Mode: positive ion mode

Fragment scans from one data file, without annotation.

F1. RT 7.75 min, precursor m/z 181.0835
84.9596; 10000 | 102.9701; 449 | 116.9858; 1310 | 134.9965; 399

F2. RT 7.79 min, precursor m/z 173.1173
80.9451; 692 | 96.9628; 336 | 98.9554; 404 | 112.9713; 409 | 116.9659; 404 | 126.9867; 213 | 130.9816; 828 | 141.0023; 533 | 144.9974; 561 | 156.9972; 731 | 159.0130; 10000 | 160.0139; 674

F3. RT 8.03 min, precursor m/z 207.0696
84.9597; 2983 | 98.9868; 221 | 102.9700; 298 | 144.9898; 402 | 162.9998; 668 | 165.0268; 218 | 166.0354; 4346 | 167.0391; 10000 | 168.0422; 277

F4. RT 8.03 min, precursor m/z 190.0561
84.9595; 10000 | 88.8789; 1409 | 96.9624; 3380 | 118.9542; 3583 | 134.0969; 3313 | 140.9994; 1566 | 143.9724; 6450 | 158.9631; 2744 | 161.9822; 9017 | 163.0282; 5801 | 175.9923; 2697 | 190.0541; 1965

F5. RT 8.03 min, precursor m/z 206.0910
165.0401; 498 | 166.0358; 10000 | 167.0396; 498

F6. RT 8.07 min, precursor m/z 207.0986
165.0405; 495 | 166.0359; 10000 | 167.0400; 443

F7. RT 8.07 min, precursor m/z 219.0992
84.9594; 486 | 156.9911; 376 | 172.9498; 349 | 172.9864; 307 | 173.0150; 204 | 175.0014; 1503 | 186.9996; 1372 | 190.9944; 1742 | 191.0612; 222 | 200.9247; 241 | 203.1432; 315 | 205.0115; 10000 | 206.0128; 520 | 219.0997; 1827

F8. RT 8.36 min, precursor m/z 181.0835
84.9597; 10000 | 102.9702; 480 | 116.9859; 1425 | 134.9964; 414

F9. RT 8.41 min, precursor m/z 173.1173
80.9450; 709 | 96.9630; 345 | 98.9555; 390 | 112.9712; 424 | 116.9661; 473 | 130.9817; 906 | 141.0023; 488 | 144.9972; 580 | 156.9974; 717 | 159.0129; 10000 | 160.0137; 725

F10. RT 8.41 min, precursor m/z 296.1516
84.9591; 67 | 249.9033; 53 | 250.8992; 53 | 263.9024; 80 | 269.8752; 50 | 281.9122; 80 | 296.1516; 10000

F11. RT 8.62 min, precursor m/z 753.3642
166.0497; 1407 | 183.0761; 3601 | 200.1029; 10000 | 230.1134; 1466 | 243.1326; 1593 | 248.1244; 905 | 313.1867; 2683 | 442.2285; 1637 | 519.2359; 1220 | 591.2114; 1241 | 632.3136; 1532 | 693.8323; 1943 | 694.3339; 1804 | 704.2972; 1365 | 744.3707; 1081 | 744.8583; 1842 | 745.3489; 1160 | 753.3699; 2832

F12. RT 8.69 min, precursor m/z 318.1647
220.0751; 56 | 318.1642; 10000

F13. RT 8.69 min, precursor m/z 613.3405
613.3397; 10000

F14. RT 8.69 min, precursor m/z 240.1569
208.1304; 10000 | 209.1347; 381 | 240.1567; 3821

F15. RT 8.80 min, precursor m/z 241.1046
60.0809; 464 | 84.9593; 659 | 127.0373; 320 | 181.0470; 854 | 183.9120; 5337 | 196.9209; 354 | 201.9228; 3372 | 203.9386; 1069 | 209.1118; 1141 | 209.9270; 377 | 213.9226; 470 | 214.9319; 410 | 219.9332; 1152 | 226.9524; 950 | 227.0307; 1384 | 227.9384; 2695 | 229.9189; 886 | 241.1048; 10000

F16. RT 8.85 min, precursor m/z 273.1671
84.9595; 58 | 202.9107; 172 | 230.9074; 59 | 258.8983; 237 | 273.1669; 10000

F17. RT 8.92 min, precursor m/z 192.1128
84.9596; 10000 | 102.9699; 1729 | 103.9391; 945 | 116.9843; 533 | 120.9802; 538 | 121.9497; 544 | 130.9640; 372 | 134.9957; 787 | 135.0440; 947 | 147.9656; 1617 | 148.9751; 1617 | 149.0430; 398 | 162.9971; 616 | 163.0603; 1349 | 165.9761; 878 | 166.9861; 549 | 167.0548; 532 | 181.0708; 3108

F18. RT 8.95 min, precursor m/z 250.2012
56.9651; 478 | 60.0810; 3877 | 84.9599; 522 | 98.9839; 846 | 188.9696; 2281 | 192.9644; 847 | 204.9644; 452 | 205.0085; 1406 | 205.9830; 784 | 206.9800; 7124 | 218.9803; 2085 | 220.9961; 657 | 223.0131; 10000 | 224.9920; 3921 | 235.9968; 496 | 236.9885; 3540 | 241.0233; 9155 | 243.0028; 1887

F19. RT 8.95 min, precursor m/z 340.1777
340.1775; 10000

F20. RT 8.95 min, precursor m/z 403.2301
213.1095; 10000 | 214.1129; 359

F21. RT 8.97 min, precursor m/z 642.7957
120.0809; 680 | 127.0502; 239 | 212.1026; 195 | 301.1517; 671 | 417.6900; 497 | 418.1922; 237 | 426.6946; 423 | 500.2293; 1376 | 500.7273; 746 | 503.7101; 506 | 504.2115; 342 | 548.2603; 405 | 556.7703; 4988 | 557.2719; 2988 | 557.7742; 516 | 586.2519; 558 | 586.7548; 302 | 642.7943; 10000

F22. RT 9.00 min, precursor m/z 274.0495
73.0647; 5977 | 84.9595; 1417 | 98.9754; 1528 | 183.9127; 888 | 186.0090; 1180 | 187.0033; 1141 | 200.0131; 792 | 205.0753; 824 | 215.0587; 2137 | 228.0605; 892 | 229.0733; 2144 | 233.0700; 1995 | 242.0319; 1466 | 242.9281; 1104 | 243.0310; 1630 | 247.0847; 1622 | 260.0454; 8262 | 261.0447; 10000

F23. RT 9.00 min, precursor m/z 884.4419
198.1237; 2588 | 226.1183; 9189 | 230.1137; 4048 | 231.0968; 2825 | 248.1244; 2499 | 270.1077; 9170 | 325.1869; 3672 | 355.1982; 1848 | 383.1937; 2192 | 454.2321; 2795 | 511.2504; 3582 | 582.2840; 2190 | 630.3086; 10000 | 631.3143; 3340 | 695.3604; 2581 | 824.4123; 3345 | 825.4073; 1737 | 831.3796; 2209

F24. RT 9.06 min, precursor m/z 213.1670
213.1095; 10000

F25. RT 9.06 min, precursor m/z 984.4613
366.1078; 289 | 519.2554; 106 | 616.3051; 113 | 953.4310; 224 | 953.9324; 300 | 954.4215; 106 | 960.4393; 168 | 962.4366; 696 | 962.9375; 640 | 963.4373; 252 | 966.9354; 127 | 969.4462; 275 | 969.9549; 233 | 975.4443; 633 | 975.9454; 818 | 976.4403; 437 | 976.9305; 118 | 984.4512; 10000

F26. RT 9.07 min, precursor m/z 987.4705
380.1203; 73 | 397.1413; 134 | 425.1389; 84 | 510.2266; 73 | 763.3724; 148 | 876.4524; 81 | 883.4277; 124 | 883.9055; 73 | 956.4541; 67 | 965.4465; 370 | 965.9482; 261 | 966.4444; 85 | 972.4547; 194 | 972.9529; 135 | 978.4531; 276 | 978.9489; 334 | 979.4427; 191 | 987.4579; 10000

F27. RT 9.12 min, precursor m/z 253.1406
84.9596; 7341 | 90.9768; 2723 | 98.9838; 8410 | 123.0412; 3235 | 160.9241; 1787 | 165.0878; 10000 | 188.9176; 2440 | 190.9666; 2204 | 195.1012; 1971 | 206.9276; 6703 | 208.9763; 8732 | 220.9789; 3280 | 221.1145; 4973 | 221.1603; 1366 | 224.9371; 6919 | 225.0782; 5346 | 238.9420; 5326 | 238.9894; 4486

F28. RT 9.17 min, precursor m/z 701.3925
701.3910; 10000

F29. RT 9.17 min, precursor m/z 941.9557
213.0860; 1921 | 226.1183; 3687 | 230.1132; 4590 | 231.0966; 2705 | 248.1237; 2549 | 270.1078; 10000 | 325.1883; 1646 | 341.1444; 3145 | 355.1968; 2244 | 383.1910; 2255 | 440.2114; 2642 | 511.2507; 3687 | 569.2574; 2018 | 630.3079; 9868 | 631.3113; 3298 | 697.3176; 2214 | 810.3972; 2974 | 939.4413; 3557

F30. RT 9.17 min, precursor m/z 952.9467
185.0921; 2660 | 213.0867; 1960 | 226.1186; 3714 | 230.1132; 3531 | 270.1087; 2492 | 341.1452; 5850 | 440.2125; 4776 | 534.2660; 2086 | 569.2593; 2416 | 630.3076; 3673 | 652.2947; 3001 | 810.3991; 2366 | 853.3671; 4665 | 893.4103; 3519 | 893.9088; 3569 | 944.4269; 4078 | 944.9222; 2197 | 952.9368; 10000

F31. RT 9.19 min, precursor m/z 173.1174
80.9450; 753 | 96.9628; 436 | 98.9553; 451 | 112.9709; 420 | 116.9660; 497 | 130.9818; 950 | 141.0023; 474 | 144.9974; 608 | 156.9975; 728 | 159.0129; 10000 | 160.0143; 726

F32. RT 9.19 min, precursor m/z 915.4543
198.1227; 793 | 226.1181; 4358 | 227.1208; 441 | 230.1143; 346 | 325.1861; 1437 | 396.2256; 705 | 524.2807; 348 | 632.3160; 646 | 704.2974; 308 | 735.3517; 308 | 833.3336; 312 | 855.9286; 991 | 856.4258; 756 | 856.9075; 351 | 906.4464; 367 | 906.9349; 596 | 907.4326; 560 | 915.4467; 10000

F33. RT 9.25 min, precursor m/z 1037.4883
198.1237; 1113 | 226.1184; 7517 | 325.1870; 2360 | 569.2579; 1686 | 632.3133; 1421 | 668.3267; 1297 | 850.3714; 1602 | 851.3699; 1173 | 865.4332; 3236 | 865.9146; 1510 | 915.4445; 1845 | 915.9454; 1671 | 951.4109; 1312 | 963.4480; 1181 | 963.9609; 1276 | 964.4496; 1863 | 1028.4788; 1702 | 1037.4863; 10000

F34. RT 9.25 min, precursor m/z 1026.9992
226.1182; 10000 | 230.1131; 2747 | 231.0974; 1562 | 248.1232; 1549 | 325.1866; 3135 | 341.1424; 1432 | 398.1660; 2404 | 452.1764; 1509 | 470.1865; 1647 | 551.2421; 1611 | 569.2524; 4053 | 639.3093; 1393 | 640.2930; 2576 | 758.3665; 3042 | 768.3527; 2084 | 881.4338; 2761 | 929.4305; 3372 | 1010.4758; 2421

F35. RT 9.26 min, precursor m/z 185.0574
84.9599; 734 | 88.9526; 10000 | 104.9484; 750 | 106.9635; 2404 | 120.9786; 1057 | 124.9740; 412 | 134.9595; 206 | 138.9894; 1006 | 139.9436; 211 | 152.9687; 836

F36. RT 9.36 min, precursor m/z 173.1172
80.9451; 713 | 96.9628; 643 | 98.9555; 401 | 112.9712; 362 | 116.9660; 419 | 130.9818; 842 | 141.0023; 544 | 144.9976; 609 | 156.9977; 738 | 159.0130; 10000 | 160.0140; 715

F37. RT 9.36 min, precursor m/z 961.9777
155.0818; 3369 | 212.1027; 2979 | 213.0861; 3958 | 226.1184; 10000 | 230.1134; 8940 | 231.0970; 5317 | 242.1497; 3284 | 248.1240; 5508 | 325.1880; 4055 | 341.1450; 7842 | 398.1664; 5762 | 440.2139; 8770 | 511.2514; 6865 | 639.3088; 8560 | 752.3928; 6714 | 758.3680; 6479 | 881.4371; 7241 | 929.4344; 4946

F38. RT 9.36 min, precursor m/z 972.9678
185.0918; 2817 | 213.0865; 2260 | 226.1183; 5089 | 230.1130; 3387 | 323.1346; 2644 | 341.1450; 8480 | 440.2132; 6781 | 511.2505; 4554 | 632.3118; 3240 | 639.3074; 2669 | 752.3929; 2751 | 913.4344; 4445 | 913.9326; 4580 | 951.4107; 5635 | 952.4131; 2401 | 963.9598; 2239 | 964.4547; 3860 | 972.9601; 10000

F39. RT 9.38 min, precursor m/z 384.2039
384.2032; 10000

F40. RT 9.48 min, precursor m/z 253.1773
84.9600; 7245 | 90.9760; 3333 | 98.9841; 10000 | 111.0801; 1912 | 123.0421; 2194 | 165.0886; 2510 | 181.0822; 2340 | 190.9672; 1894 | 195.0995; 2582 | 206.9296; 5776 | 208.9766; 6080 | 220.9775; 2941 | 221.1175; 2270 | 224.9366; 5632 | 225.0831; 2512 | 235.1337; 1761 | 238.9442; 6260 | 238.9888; 2923

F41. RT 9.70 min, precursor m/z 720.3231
179.0422; 301 | 264.1314; 169 | 282.1421; 577 | 321.1892; 160 | 376.1464; 210 | 383.1901; 868 | 540.2230; 251 | 543.7456; 207 | 632.3078; 367 | 660.7916; 247 | 661.2918; 238 | 669.7991; 1103 | 670.2993; 646 | 670.8020; 164 | 689.3242; 387 | 689.8231; 294 | 711.3115; 172 | 720.3260; 10000

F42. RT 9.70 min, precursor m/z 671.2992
179.0424; 321 | 264.1314; 182 | 282.1414; 514 | 321.1901; 181 | 376.1455; 298 | 383.1894; 947 | 384.1915; 151 | 534.2659; 242 | 606.2471; 152 | 611.7701; 228 | 612.2650; 218 | 620.7742; 1183 | 621.2739; 650 | 640.2999; 373 | 640.7958; 237 | 662.3025; 448 | 663.2997; 168 | 671.2992; 10000

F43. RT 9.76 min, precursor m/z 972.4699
201.1228; 1339 | 226.1183; 7118 | 325.1877; 2210 | 344.1437; 1504 | 529.2593; 1323 | 569.2567; 1464 | 668.3248; 3038 | 722.3081; 3718 | 739.3633; 1337 | 800.8926; 5353 | 801.3940; 4340 | 801.8975; 1693 | 835.3920; 2227 | 858.4054; 1621 | 858.9045; 1526 | 964.4302; 3241 | 965.4247; 1336 | 972.4581; 10000

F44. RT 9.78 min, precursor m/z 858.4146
185.0919; 2724 | 213.0862; 1985 | 226.1184; 4095 | 323.1338; 2577 | 341.1451; 7584 | 412.2186; 1633 | 440.2138; 6557 | 511.2505; 3709 | 529.2631; 1582 | 639.3079; 1762 | 722.3071; 5394 | 723.3085; 1966 | 752.3907; 2562 | 835.3933; 3381 | 836.3923; 1524 | 849.4197; 1416 | 849.9101; 1767 | 858.4069; 10000

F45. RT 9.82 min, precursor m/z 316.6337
86.0964; 1567 | 102.0913; 206 | 238.1113; 1760 | 239.1125; 230 | 242.9285; 577 | 254.1078; 200 | 256.1219; 10000 | 257.1235; 1229 | 270.1343; 420 | 274.1324; 2637 | 275.1349; 330 | 284.1167; 9795 | 285.1197; 1534 | 288.1426; 383 | 288.9306; 210 | 302.1276; 1682 | 303.1184; 607

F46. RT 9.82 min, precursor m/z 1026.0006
155.0813; 3169 | 183.1121; 2438 | 201.1234; 2405 | 226.1181; 10000 | 325.1867; 3162 | 397.1818; 1666 | 398.1672; 2761 | 529.2610; 7461 | 530.2635; 1790 | 569.2451; 1729 | 586.2823; 2898 | 698.2980; 1566 | 700.3242; 4246 | 797.3660; 5107 | 798.3671; 1927 | 813.4079; 2712 | 868.4041; 2588 | 996.4632; 2091

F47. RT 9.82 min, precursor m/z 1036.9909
183.1125; 4730 | 201.1229; 5904 | 211.1072; 2436 | 226.1182; 9301 | 229.1180; 2209 | 245.0764; 1801 | 325.1866; 2570 | 473.1868; 1771 | 495.1729; 1743 | 529.2601; 2874 | 722.3068; 5597 | 723.3105; 1693 | 797.3648; 2888 | 800.8970; 5738 | 801.3960; 4773 | 835.3917; 3202 | 964.4337; 3211 | 1036.9810; 10000

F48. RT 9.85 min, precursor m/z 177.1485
84.9596; 10000 | 98.9864; 1462 | 100.9581; 807 | 101.9860; 322 | 102.9701; 851 | 116.9977; 732 | 135.0086; 229 | 144.9926; 1133 | 162.9613; 206 | 163.0028; 1093

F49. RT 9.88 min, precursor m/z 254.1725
222.1461; 10000 | 223.1498; 223 | 254.1721; 4841

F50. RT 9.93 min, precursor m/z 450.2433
450.2430; 10000

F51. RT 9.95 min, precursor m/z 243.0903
56.9655; 576 | 84.9600; 728 | 115.0065; 436 | 132.9050; 562 | 181.9154; 627 | 184.9121; 677 | 185.0857; 2013 | 196.9208; 794 | 201.0816; 527 | 202.9231; 538 | 203.0956; 3884 | 210.9410; 981 | 211.0665; 895 | 214.9310; 700 | 221.1077; 753 | 228.9448; 838 | 229.0745; 10000 | 230.0774; 583

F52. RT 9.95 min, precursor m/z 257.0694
84.9595; 3604 | 182.9085; 588 | 186.9382; 600 | 200.9182; 1411 | 203.0954; 746 | 204.9500; 873 | 210.9498; 3596 | 214.9340; 1486 | 216.9136; 1611 | 218.9295; 649 | 224.9190; 1329 | 228.9604; 1204 | 229.0751; 1606 | 234.9221; 1414 | 242.9283; 10000 | 243.0921; 564 | 243.9311; 766 | 247.0840; 2659

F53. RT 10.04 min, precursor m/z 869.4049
179.0423; 301 | 282.1415; 383 | 383.1902; 855 | 517.2718; 252 | 632.3127; 267 | 646.3176; 397 | 653.3154; 256 | 674.3145; 287 | 689.3038; 661 | 689.8052; 479 | 810.3692; 257 | 818.8719; 883 | 819.3759; 930 | 819.8787; 362 | 838.4055; 429 | 838.9019; 519 | 860.9019; 263 | 869.3965; 10000

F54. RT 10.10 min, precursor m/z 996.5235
187.1430; 2272 | 198.1227; 2014 | 212.1027; 2323 | 226.1180; 10000 | 325.1864; 6250 | 396.2242; 2559 | 398.1660; 2465 | 524.2805; 2839 | 637.3627; 3005 | 766.4045; 3396 | 879.4933; 3694 | 880.4813; 1892 | 886.4648; 2544 | 886.9426; 2939 | 895.4795; 2362 | 895.9493; 2197 | 942.5143; 2008 | 943.4802; 2139

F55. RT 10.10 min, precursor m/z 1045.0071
185.0918; 4586 | 187.1437; 4248 | 226.1190; 7311 | 341.1453; 10000 | 440.2150; 7697 | 569.2582; 4586 | 836.4091; 6115 | 934.9305; 4011 | 935.4273; 4033 | 943.9296; 5606 | 944.4246; 5936 | 991.4637; 4505 | 991.9639; 5252 | 1000.4674; 5375 | 1000.9728; 8591 | 1036.4840; 4352 | 1037.4713; 9620 | 1038.4912; 4623

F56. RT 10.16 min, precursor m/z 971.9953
198.1233; 639 | 226.1181; 3228 | 227.1234; 261 | 325.1865; 1399 | 396.2247; 487 | 524.2768; 332 | 632.3126; 500 | 704.2967; 375 | 833.3414; 257 | 855.9236; 638 | 856.4276; 492 | 879.4854; 216 | 906.4653; 506 | 906.9116; 335 | 962.9805; 477 | 963.4775; 737 | 963.9806; 298 | 971.9923; 10000

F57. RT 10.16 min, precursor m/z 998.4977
226.1182; 4543 | 233.1490; 2397 | 270.1076; 9834 | 325.1873; 2517 | 341.1448; 4058 | 343.1980; 2480 | 355.1980; 1770 | 383.1927; 2052 | 440.2137; 3582 | 511.2502; 3977 | 569.2579; 2544 | 697.3192; 2598 | 743.3922; 10000 | 744.3933; 3584 | 810.3989; 3528 | 939.4443; 4031 | 940.4407; 1838 | 944.4689; 2319

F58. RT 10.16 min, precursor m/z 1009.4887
185.0918; 1837 | 226.1187; 2661 | 270.1068; 1466 | 323.1333; 1503 | 341.1450; 3960 | 440.2153; 3154 | 569.2539; 1862 | 743.3920; 2170 | 765.3762; 2218 | 810.3900; 1726 | 893.4299; 2334 | 893.9073; 1796 | 943.9336; 1755 | 944.4366; 2217 | 966.4507; 3943 | 1000.4691; 2554 | 1000.9737; 2355 | 1009.4769; 10000

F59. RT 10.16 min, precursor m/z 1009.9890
185.0915; 2451 | 226.1187; 3174 | 270.1090; 1677 | 323.1343; 1956 | 341.1450; 5471 | 440.2132; 3646 | 569.2584; 2176 | 743.3943; 2840 | 765.3761; 2859 | 810.3945; 1950 | 893.4064; 3623 | 893.9079; 2710 | 943.9340; 2707 | 944.4355; 2216 | 966.4513; 5329 | 1000.4698; 3311 | 1000.9695; 3763 | 1009.9763; 10000

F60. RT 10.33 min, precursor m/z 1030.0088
185.0929; 2002 | 226.1187; 3784 | 323.1349; 1658 | 341.1449; 6103 | 440.2130; 4791 | 511.2510; 3594 | 632.3116; 2187 | 639.3129; 2216 | 752.3970; 2390 | 913.4287; 3889 | 913.9284; 2628 | 963.9543; 2924 | 964.4525; 2070 | 994.5255; 2001 | 1020.4903; 2831 | 1020.9935; 3252 | 1021.4950; 1949 | 1030.0002; 10000

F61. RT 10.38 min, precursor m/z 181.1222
84.9597; 10000 | 102.9702; 419 | 116.9859; 1405 | 134.9964; 369

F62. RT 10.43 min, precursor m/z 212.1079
83.0215; 3607 | 84.9595; 10000 | 88.0756; 2199 | 88.9523; 3675 | 102.9702; 1492 | 106.9635; 1383 | 116.9855; 1871 | 134.9965; 2666 | 153.0538; 5758 | 159.0121; 1335 | 166.0641; 1151 | 166.9866; 1568 | 168.9742; 4497 | 180.1355; 4291 | 181.0497; 6692 | 182.9899; 2735 | 198.9874; 8633 | 212.1051; 9504

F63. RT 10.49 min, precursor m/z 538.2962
538.2952; 10000

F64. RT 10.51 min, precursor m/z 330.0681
84.9597; 7373 | 98.9843; 1450 | 102.9704; 930 | 176.9898; 214 | 270.0472; 638 | 288.0567; 2358 | 297.8761; 313 | 298.0404; 2063 | 301.8989; 204 | 306.0685; 596 | 315.8849; 729 | 316.0523; 10000 | 317.0535; 223 | 330.0675; 1126

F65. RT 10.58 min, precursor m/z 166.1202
84.9595; 10000 | 102.0090; 240 | 102.9701; 741 | 104.9482; 776 | 106.9636; 755 | 116.9857; 955 | 120.0199; 638 | 121.0166; 401 | 134.9961; 384

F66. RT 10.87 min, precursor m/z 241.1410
183.9132; 576 | 209.1145; 10000 | 210.1193; 318 | 241.1408; 5933

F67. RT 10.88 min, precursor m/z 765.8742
132.1020; 3157 | 197.1275; 3665 | 215.1389; 1667 | 225.1262; 2512 | 233.1489; 10000 | 326.1672; 1616 | 354.1664; 4600 | 376.1488; 1382 | 383.1914; 1396 | 519.2241; 1719 | 591.2134; 1975 | 632.3041; 2593 | 700.3199; 3818 | 700.8266; 1852 | 756.8665; 5820 | 757.3531; 3955 | 757.8563; 1547 | 765.8793; 2827

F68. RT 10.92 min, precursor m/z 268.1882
236.1615; 10000 | 268.1877; 5020

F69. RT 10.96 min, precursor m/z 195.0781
55.9346; 1014 | 71.9293; 1219 | 72.9370; 1254 | 84.9596; 7134 | 89.9398; 1661 | 90.9476; 1519 | 102.9697; 1168 | 105.9347; 7344 | 107.9503; 1676 | 118.9426; 706 | 123.9453; 3906 | 125.9610; 1366 | 135.9456; 758 | 148.9752; 1163 | 149.9603; 10000 | 163.9761; 2220 | 167.9713; 5288 | 181.9870; 851

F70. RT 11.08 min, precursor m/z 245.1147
55.9348; 684 | 84.9599; 940 | 157.0976; 2458 | 168.9260; 579 | 171.0051; 3710 | 183.9118; 10000 | 185.9268; 1270 | 198.9877; 1585 | 199.9432; 2802 | 201.9227; 5124 | 203.9370; 2311 | 213.0004; 869 | 213.9592; 3061 | 217.0335; 868 | 217.9538; 5618 | 219.9324; 1317 | 231.0504; 1761 | 231.9697; 3411

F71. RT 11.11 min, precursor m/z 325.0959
64.9775; 441 | 84.9603; 483 | 131.0372; 909 | 149.0488; 846 | 179.0016; 528 | 197.0132; 970 | 230.0117; 358 | 235.0658; 1632 | 253.0739; 6460 | 267.0877; 477 | 271.0865; 2108 | 279.0520; 5708 | 279.9174; 750 | 293.0672; 826 | 293.1769; 873 | 297.0638; 10000 | 311.0801; 1176 | 315.0740; 423

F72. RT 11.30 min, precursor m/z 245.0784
146.9342; 90 | 157.0964; 154 | 166.1386; 87 | 183.9114; 451 | 199.9422; 135 | 213.9592; 100 | 217.9548; 178 | 245.0783; 10000

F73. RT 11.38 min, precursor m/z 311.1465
84.9592; 459 | 208.8818; 183 | 226.8898; 274 | 232.9246; 604 | 264.8723; 553 | 279.1588; 999 | 311.1422; 10000

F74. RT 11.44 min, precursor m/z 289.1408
84.9597; 845 | 90.9766; 3550 | 200.9162; 371 | 214.9330; 269 | 216.9134; 274 | 220.9347; 1614 | 224.9155; 466 | 229.0731; 306 | 234.9234; 292 | 242.8748; 262 | 242.9283; 3748 | 243.0864; 422 | 243.9266; 266 | 257.1137; 10000 | 258.1118; 441 | 260.9370; 842 | 275.1125; 539 | 289.1371; 5488
